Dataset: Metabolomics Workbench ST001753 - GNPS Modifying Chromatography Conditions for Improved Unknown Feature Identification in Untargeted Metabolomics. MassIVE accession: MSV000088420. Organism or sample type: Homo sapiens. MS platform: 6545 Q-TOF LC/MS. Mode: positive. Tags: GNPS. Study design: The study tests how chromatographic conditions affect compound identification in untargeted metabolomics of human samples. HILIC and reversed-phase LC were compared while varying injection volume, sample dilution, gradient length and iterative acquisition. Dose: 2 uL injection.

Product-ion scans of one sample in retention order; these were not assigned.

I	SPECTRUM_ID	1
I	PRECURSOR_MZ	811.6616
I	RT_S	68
m/z (Th);rel. int.
184.0727;1.00
185.0778;0.04
811.6597;0.18

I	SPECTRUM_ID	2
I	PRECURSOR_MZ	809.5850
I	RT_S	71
m/z (Th);rel. int.
59.0602;0.05
86.0970;0.03
184.0724;1.00
185.0687;0.03
381.1861;0.04
559.5681;0.05
791.5857;0.04
809.5919;0.59

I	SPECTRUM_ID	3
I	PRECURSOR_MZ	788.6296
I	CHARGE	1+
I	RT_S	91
m/z (Th);rel. int.
88.0760;0.03
184.0728;1.00
185.0770;0.15

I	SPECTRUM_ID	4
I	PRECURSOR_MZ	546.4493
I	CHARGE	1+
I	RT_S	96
m/z (Th);rel. int.
45.0457;0.27
59.0593;0.20
83.0466;0.16
90.0612;0.06
99.0465;0.12
139.1078;0.08
151.1470;0.09
165.0900;1.00
166.0941;0.06
179.1038;0.13
191.1244;0.05
229.1030;0.05
237.1425;0.06
253.1782;0.07
263.2727;0.04
371.2317;0.04
382.2252;0.11
403.2307;0.10
407.3305;0.09
433.3647;0.04
490.0464;0.06
529.1984;0.03

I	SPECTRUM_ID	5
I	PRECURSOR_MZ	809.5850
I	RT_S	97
m/z (Th);rel. int.
184.0733;1.00
185.0738;0.05
262.2524;0.03
612.6016;0.11
630.6269;0.07
791.6534;0.09
792.6698;0.31
809.5854;0.50

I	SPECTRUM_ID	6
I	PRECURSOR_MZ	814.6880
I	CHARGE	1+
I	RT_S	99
m/z (Th);rel. int.
59.0596;0.04
113.1334;0.04
184.0729;1.00
185.0756;0.18
796.6896;0.03
814.6862;0.28

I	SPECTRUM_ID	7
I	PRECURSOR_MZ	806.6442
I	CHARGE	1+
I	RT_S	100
m/z (Th);rel. int.
55.0549;0.12
115.9572;0.04
158.0850;0.03
170.0529;0.07
184.0731;1.00
185.0793;0.12
341.3336;0.07
661.4445;0.05
687.3271;0.03
744.5347;0.04
747.4960;0.06
806.6452;0.80

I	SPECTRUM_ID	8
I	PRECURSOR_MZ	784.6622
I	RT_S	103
m/z (Th);rel. int.
86.0957;0.04
184.0732;1.00
186.0796;0.03
586.5935;0.03
604.5985;0.09
605.6032;0.04
766.6506;0.15

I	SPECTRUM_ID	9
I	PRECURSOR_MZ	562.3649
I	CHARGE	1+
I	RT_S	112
m/z (Th);rel. int.
45.0442;1.00
59.0582;0.42
69.0309;0.10
84.0799;0.09
99.0494;0.10
100.1140;0.40
111.0456;0.71
117.0877;0.70
135.1150;0.52
138.0664;0.54
138.1002;0.06
267.1178;0.23
277.0989;0.31
293.1711;0.13
363.6711;0.45
409.1724;0.25
425.2593;0.07
430.1363;0.17
470.2516;0.26
474.0671;0.30
517.0850;0.15
517.3340;0.30

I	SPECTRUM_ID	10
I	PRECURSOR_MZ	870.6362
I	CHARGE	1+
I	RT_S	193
m/z (Th);rel. int.
166.0537;0.11
184.0703;0.14
221.0848;0.08
299.2205;0.06
337.2313;0.08
403.3207;0.18
724.5456;0.14
737.3925;0.05
785.5208;0.08
812.5926;0.07
818.6204;0.03
826.2192;0.14
850.3604;0.04
870.6270;1.00

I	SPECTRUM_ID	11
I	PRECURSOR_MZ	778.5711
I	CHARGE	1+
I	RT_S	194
m/z (Th);rel. int.
86.1047;0.29
101.0590;0.74
109.0994;0.55
115.0721;0.47
117.0882;0.61
123.0780;0.53
134.0846;0.54
145.1021;0.19
184.0703;0.13
198.1542;0.29
291.1913;0.22
292.1894;0.59
362.8503;0.63
390.2647;0.13
441.2136;0.25
465.1409;0.59
587.1893;0.53
589.2460;0.32
642.4528;0.21
683.5203;0.46
715.2200;0.25
778.5662;1.00

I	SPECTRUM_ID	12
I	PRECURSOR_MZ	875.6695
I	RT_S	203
m/z (Th);rel. int.
184.0731;1.00
185.0741;0.03
818.5923;0.03
875.6685;0.60

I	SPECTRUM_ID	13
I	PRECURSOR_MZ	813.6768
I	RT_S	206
m/z (Th);rel. int.
184.0730;1.00
185.0762;0.17
186.0742;0.04
813.6778;0.23

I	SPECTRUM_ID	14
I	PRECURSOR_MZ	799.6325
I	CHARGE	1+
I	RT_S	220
m/z (Th);rel. int.
184.0731;1.00
185.0761;0.10
799.6205;0.48

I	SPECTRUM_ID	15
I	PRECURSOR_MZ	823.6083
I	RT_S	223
m/z (Th);rel. int.
86.0948;0.08
162.9533;0.04
184.0734;1.00
185.0771;0.13
186.0789;0.12
766.5659;0.03
805.5612;0.03
823.6117;0.72

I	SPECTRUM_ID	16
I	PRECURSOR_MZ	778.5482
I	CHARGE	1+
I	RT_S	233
m/z (Th);rel. int.
109.1011;0.08
118.1203;0.11
121.0993;0.08
133.0838;0.08
184.0513;0.06
184.0738;1.00
362.2792;0.06
373.0955;0.10
387.2852;0.52
387.8346;0.06
388.2968;0.21
389.3021;0.13
392.2943;0.61
393.3019;0.23
491.4125;0.08
510.2923;0.12
511.9440;0.08
544.3400;0.12
637.5512;0.67
638.5448;0.07
725.5432;0.07
778.5586;0.59

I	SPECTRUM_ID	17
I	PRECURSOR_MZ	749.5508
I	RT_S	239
m/z (Th);rel. int.
105.0710;0.04
145.1030;0.06
184.0735;1.00
185.0757;0.19
186.0746;0.06
203.1842;0.05
262.2589;0.04
267.2135;0.05
359.2560;0.09
361.2725;0.20
362.2739;0.05
364.2610;0.25
365.2653;0.06
366.2617;0.06
385.2769;0.16
386.2766;0.12
387.2894;0.30
388.2567;0.05
390.2742;0.10
510.2949;0.07
608.5038;0.04
609.5211;0.20

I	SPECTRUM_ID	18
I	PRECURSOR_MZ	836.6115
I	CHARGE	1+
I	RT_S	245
m/z (Th);rel. int.
71.0758;0.07
184.0726;1.00
341.3398;0.08
364.2638;0.05
583.5057;0.04
652.5345;0.04
724.5162;0.11
818.5932;0.26
819.4971;0.03
836.6133;0.45

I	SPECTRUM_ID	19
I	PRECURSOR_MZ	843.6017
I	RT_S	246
m/z (Th);rel. int.
101.0965;0.07
104.1063;0.10
175.1302;0.10
184.0729;0.68
205.1085;0.04
307.2935;0.04
393.2956;0.17
394.2994;0.07
696.2902;0.09
730.5370;1.00
731.5393;0.21
784.5924;0.05
785.5822;0.17
786.6027;0.25
809.5713;0.03
825.5984;0.05
826.6021;0.04
826.6947;0.06
843.5903;0.05

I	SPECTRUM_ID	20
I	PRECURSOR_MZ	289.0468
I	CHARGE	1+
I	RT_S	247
m/z (Th);rel. int.
58.0743;0.06
60.0814;0.06
61.0831;0.04
85.0297;0.28
86.0307;0.07
89.0613;0.03
89.0785;0.10
175.9873;1.00
176.9928;0.03
203.9929;0.04
218.0044;0.06
230.1444;0.04
243.2497;0.04
289.0478;0.15

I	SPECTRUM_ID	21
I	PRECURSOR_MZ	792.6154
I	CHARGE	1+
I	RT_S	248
m/z (Th);rel. int.
86.0949;0.03
133.1012;0.04
184.0727;0.30
651.5334;1.00
652.5341;0.32
734.5652;0.32
735.5723;0.09
792.6237;0.05

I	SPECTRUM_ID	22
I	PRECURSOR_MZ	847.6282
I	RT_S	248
m/z (Th);rel. int.
60.0813;0.04
114.0646;0.10
184.0733;0.94
266.2046;0.05
733.5471;0.09
734.5660;1.00
735.5698;0.28
736.8931;0.03
788.4868;0.04
789.6126;0.16
829.5512;0.18
830.5669;0.76

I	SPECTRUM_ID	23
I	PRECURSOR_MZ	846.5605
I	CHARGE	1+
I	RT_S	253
m/z (Th);rel. int.
43.0193;0.05
139.1119;0.14
157.0824;0.07
184.0721;0.82
185.0723;0.04
341.1896;0.07
691.4846;0.04
705.4366;0.06
733.5344;0.10
734.5606;0.19
787.4803;0.14
787.6088;0.06
788.4842;0.04
788.5339;0.20
788.6077;0.94
789.3555;0.04
789.7059;0.05
790.8535;0.07
800.4569;0.09
828.5494;0.80
829.5624;0.21
846.5538;1.00

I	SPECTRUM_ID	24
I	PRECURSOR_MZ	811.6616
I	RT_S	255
m/z (Th);rel. int.
184.0730;1.00
185.0768;0.07
793.5881;0.08
794.5897;0.06
811.6645;0.17

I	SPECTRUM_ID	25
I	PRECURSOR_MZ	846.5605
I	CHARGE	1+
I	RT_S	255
m/z (Th);rel. int.
59.0600;0.15
88.8821;0.02
146.9760;0.02
184.0705;0.30
186.0762;0.03
236.1950;0.09
529.4741;0.08
529.5264;0.01
605.5275;0.08
709.5356;0.03
734.5616;0.02
747.0175;0.02
782.5645;0.06
788.6062;0.45
801.5742;0.06
828.5407;0.23
828.6260;0.02
828.6740;0.09
829.5604;0.17
830.5538;0.04
846.5534;1.00

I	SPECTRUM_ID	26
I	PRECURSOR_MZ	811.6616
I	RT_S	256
m/z (Th);rel. int.
184.0724;1.00
185.0752;0.08
793.5978;0.09
794.5815;0.08
811.6593;0.19

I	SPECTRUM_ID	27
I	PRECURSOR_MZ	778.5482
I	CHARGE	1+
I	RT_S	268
m/z (Th);rel. int.
111.0764;0.08
141.0874;0.05
184.0762;1.00
184.1363;0.03
185.0719;0.07
186.0786;0.10
196.8591;0.15
361.2770;0.09
396.3055;0.20
501.1801;0.04
503.2015;0.13
503.3039;0.16
550.4520;0.14
599.3926;0.09
638.5511;0.19
715.6563;0.04
760.5526;0.25
761.5161;0.12
776.5446;0.04
778.5485;0.46

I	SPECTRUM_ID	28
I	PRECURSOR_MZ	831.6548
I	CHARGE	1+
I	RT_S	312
m/z (Th);rel. int.
59.0602;0.08
60.0789;0.06
70.0628;0.05
120.0027;0.05
169.0805;0.09
184.0724;1.00
647.5038;0.04
648.5726;0.13
713.3981;0.05
732.6102;0.09
739.6366;0.05
768.4227;0.06
772.5643;0.08
773.4780;0.06
773.5675;0.05
774.6615;0.04
811.4247;0.06

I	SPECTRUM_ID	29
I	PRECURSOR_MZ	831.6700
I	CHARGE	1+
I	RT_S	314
m/z (Th);rel. int.
104.1041;0.27
184.0739;1.00
185.0759;0.27
377.2016;0.12
648.5734;0.08
772.5649;0.29
773.1812;0.06
773.5413;0.10
813.5365;0.16
814.6105;0.11
829.6001;0.10

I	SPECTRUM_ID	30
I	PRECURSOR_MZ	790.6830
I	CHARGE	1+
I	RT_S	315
m/z (Th);rel. int.
59.0591;0.05
70.0299;0.03
86.0953;0.07
104.1073;0.03
184.0735;1.00
185.0756;0.27
186.0777;0.13
733.6213;0.07
772.6432;0.04
790.6790;0.61

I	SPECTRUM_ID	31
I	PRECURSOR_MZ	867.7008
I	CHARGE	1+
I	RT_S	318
m/z (Th);rel. int.
124.9939;0.10
184.0730;0.92
809.5891;0.04
809.6514;1.00
810.5975;0.13
810.6392;0.19
822.0469;0.06
849.5679;0.13

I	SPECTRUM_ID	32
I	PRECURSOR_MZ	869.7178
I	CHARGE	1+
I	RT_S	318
m/z (Th);rel. int.
184.0723;1.00
506.3621;0.05
811.3788;0.07
811.5936;0.06
811.6696;0.97
812.6700;0.33

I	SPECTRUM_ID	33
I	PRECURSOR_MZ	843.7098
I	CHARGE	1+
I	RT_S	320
m/z (Th);rel. int.
184.0730;0.96
185.0699;0.08
186.0723;0.04
726.5077;0.04
785.6526;1.00
786.5588;0.03
786.6498;0.20

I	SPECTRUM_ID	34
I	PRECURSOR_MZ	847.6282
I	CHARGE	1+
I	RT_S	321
m/z (Th);rel. int.
133.0867;0.60
133.1362;0.03
153.0550;0.25
184.0733;1.00
184.1086;0.08
646.4977;0.18
759.5986;0.16
767.4978;0.06
771.6263;0.24
773.6492;0.73
788.6628;0.12
789.6682;0.59
793.5140;0.18
802.6432;0.05

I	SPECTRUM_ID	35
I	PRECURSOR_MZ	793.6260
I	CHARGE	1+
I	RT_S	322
m/z (Th);rel. int.
86.0947;1.00
130.1710;0.10
184.0747;0.59
328.7927;0.12
356.2158;0.27
359.3297;0.55
610.5192;0.36
734.5534;0.27
776.6784;0.35

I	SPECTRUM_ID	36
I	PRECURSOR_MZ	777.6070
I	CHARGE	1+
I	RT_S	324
m/z (Th);rel. int.
86.0979;0.05
87.0234;0.05
133.0837;0.09
184.0727;1.00
186.0749;0.03
341.3460;0.04
539.8318;0.04
563.4098;0.04
602.5150;0.04
660.4456;0.03
675.4985;0.03
689.5175;0.06
703.5733;0.47
759.5992;0.04

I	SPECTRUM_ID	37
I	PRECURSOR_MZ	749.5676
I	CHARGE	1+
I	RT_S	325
m/z (Th);rel. int.
117.1020;0.20
121.1032;0.36
184.0706;0.58
185.0748;1.00
186.0720;0.23
355.3118;0.51
690.4838;0.11
691.5347;0.10
692.4315;0.29
733.0262;0.12

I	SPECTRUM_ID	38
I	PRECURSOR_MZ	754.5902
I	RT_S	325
m/z (Th);rel. int.
62.0399;0.04
184.0735;1.00
288.1861;0.04
695.5170;0.09
737.5753;0.05
754.5862;0.46

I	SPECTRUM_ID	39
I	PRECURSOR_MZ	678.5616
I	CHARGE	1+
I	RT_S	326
m/z (Th);rel. int.
121.0637;0.13
184.0721;1.00
185.0775;0.12
186.0760;0.20
221.1726;0.05
524.3641;0.10
527.3375;0.08
678.5585;0.29

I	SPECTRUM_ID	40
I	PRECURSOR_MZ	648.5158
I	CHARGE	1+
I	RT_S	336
m/z (Th);rel. int.
73.0278;0.03
184.0730;1.00
185.0775;0.18
648.5096;0.13

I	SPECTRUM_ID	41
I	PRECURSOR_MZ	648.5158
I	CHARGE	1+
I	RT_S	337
m/z (Th);rel. int.
133.0854;0.06
184.0728;1.00
185.0752;0.17
648.5104;0.11

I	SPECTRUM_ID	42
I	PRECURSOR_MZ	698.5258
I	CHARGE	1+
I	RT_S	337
m/z (Th);rel. int.
45.0443;0.05
86.0948;0.19
123.0785;0.13
146.9798;0.11
149.1314;0.27
163.0788;0.10
163.1090;0.03
167.1036;0.03
351.2210;0.36
351.3001;0.02
361.3248;0.11
497.4466;0.07
515.4559;0.67
564.8432;0.05
636.4807;0.05
638.4492;0.04
639.4599;0.19
680.5698;0.05
681.4306;0.04
698.5330;1.00

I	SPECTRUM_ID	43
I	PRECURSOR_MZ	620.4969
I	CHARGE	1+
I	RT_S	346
m/z (Th);rel. int.
86.0948;0.21
103.0729;0.14
104.1032;0.18
133.0812;0.12
184.0706;0.55
184.1265;0.02
190.9849;0.10
253.1476;0.08
517.3073;0.02
539.2081;0.09
545.3423;0.14
545.4001;0.04
602.4763;0.05
620.4933;1.00

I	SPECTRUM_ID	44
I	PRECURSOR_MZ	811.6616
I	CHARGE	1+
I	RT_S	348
m/z (Th);rel. int.
184.0733;1.00
272.2269;0.03
425.1980;0.08
546.3421;0.04
720.6240;0.04
811.6644;0.45

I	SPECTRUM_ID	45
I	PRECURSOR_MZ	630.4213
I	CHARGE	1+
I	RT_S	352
m/z (Th);rel. int.
133.0797;0.06
282.1405;0.12
371.2385;0.07
415.2583;0.10
425.3283;0.16
486.2599;0.08
554.3697;0.04
562.3212;0.24
572.3596;1.00
572.5055;0.04
613.0365;0.05
630.4152;0.06

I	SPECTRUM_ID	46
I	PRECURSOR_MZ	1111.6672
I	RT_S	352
m/z (Th);rel. int.
104.1064;0.15
184.0767;0.01
479.9079;0.01
542.3308;0.01
544.3395;0.15
545.3469;0.02
547.3513;0.01
551.3381;0.01
558.3478;0.01
568.3365;0.15
569.8069;0.01
590.3913;0.01
647.4316;0.02
1067.6825;0.01
1088.6248;0.01
1091.7035;0.01
1111.6688;1.00

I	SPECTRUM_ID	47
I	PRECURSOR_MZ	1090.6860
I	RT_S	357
m/z (Th);rel. int.
496.3411;0.08
542.3263;0.23
865.0592;0.09
1090.6815;1.00

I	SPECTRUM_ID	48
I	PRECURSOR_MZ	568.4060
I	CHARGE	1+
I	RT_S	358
m/z (Th);rel. int.
45.0303;0.04
59.0735;0.05
60.0791;0.07
86.0950;0.13
104.1062;0.66
124.9977;0.04
184.0728;0.58
185.0754;0.13
256.0877;0.04
327.1918;0.05
403.3551;0.05
405.2245;0.03
492.3457;0.11
496.3328;0.04
510.3557;1.00
511.3495;0.16
550.3390;0.04
551.3313;0.08

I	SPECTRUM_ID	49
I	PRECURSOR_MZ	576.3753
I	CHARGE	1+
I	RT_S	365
m/z (Th);rel. int.
45.0464;0.53
59.0593;0.19
69.0335;0.21
104.1053;0.58
119.0834;0.12
146.9775;0.10
184.0732;0.28
258.1096;0.23
307.1179;0.18
327.1590;0.13
374.2160;0.05
391.1733;0.13
459.2487;0.23
500.3020;0.21
508.2552;0.10
518.1730;0.10
518.3234;1.00
518.4075;0.09
518.7476;0.06
519.3197;0.17
532.4035;0.06
558.3184;0.07

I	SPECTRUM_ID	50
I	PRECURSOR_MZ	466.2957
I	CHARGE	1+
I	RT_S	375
m/z (Th);rel. int.
45.0445;1.00
97.0622;0.36
104.1073;0.48
184.0750;0.14
208.1407;0.11
239.1422;0.14
267.1861;0.10
270.2301;0.18
291.1887;0.08
294.3185;0.67
295.1537;0.04
326.9225;0.53
326.9587;0.06
431.3664;0.30
448.2758;0.43

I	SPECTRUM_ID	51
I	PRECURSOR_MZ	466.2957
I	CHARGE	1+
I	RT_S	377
m/z (Th);rel. int.
44.0493;0.04
59.0591;1.00
60.0620;0.16
184.0752;0.11
199.0185;0.14
283.1768;0.21
288.2126;0.26
294.3135;0.22
295.9973;0.32
312.3183;0.26
325.2693;0.24
448.4234;0.22

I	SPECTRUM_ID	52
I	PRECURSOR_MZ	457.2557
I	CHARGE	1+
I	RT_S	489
m/z (Th);rel. int.
45.0453;0.37
64.9775;0.26
71.0298;0.16
131.0691;0.47
150.0991;0.57
164.0800;1.00
164.1275;0.07
184.0704;0.46
185.0924;0.30
187.1355;0.24
195.1012;0.70
195.1449;0.05
196.0624;0.69
282.1655;0.56
307.1523;0.25
366.3154;0.53
369.1688;0.30
411.2074;0.17
440.3289;0.04

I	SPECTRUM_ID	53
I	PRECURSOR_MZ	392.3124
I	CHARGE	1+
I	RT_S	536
m/z (Th);rel. int.
57.0715;0.19
109.0467;0.15
123.0397;0.22
150.0875;0.11
255.9843;0.27
262.1743;0.69
263.1848;0.09
276.1920;0.25
305.1711;0.07
325.1609;0.15
374.2990;0.17
392.3101;1.00

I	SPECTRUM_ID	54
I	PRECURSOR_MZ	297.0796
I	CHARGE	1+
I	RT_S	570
m/z (Th);rel. int.
73.0382;0.53
85.1035;0.36
87.0427;1.00
87.0795;0.05
93.0676;0.15
160.0280;0.08
169.9856;0.47
213.1154;0.36
261.1611;0.40
280.1288;0.14

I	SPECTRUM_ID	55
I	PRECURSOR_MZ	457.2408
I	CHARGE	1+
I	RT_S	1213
m/z (Th);rel. int.
45.0444;1.00
100.1119;0.34
101.1151;0.21
119.0824;0.13
123.0380;0.05
135.0771;0.06
148.9604;0.29
151.1453;0.13
154.0411;0.32
181.0936;0.08
181.1161;0.22
221.1132;0.24
313.1366;0.27
367.1559;0.18
383.1369;0.20
399.1841;0.38
412.0278;0.20
440.3072;0.11
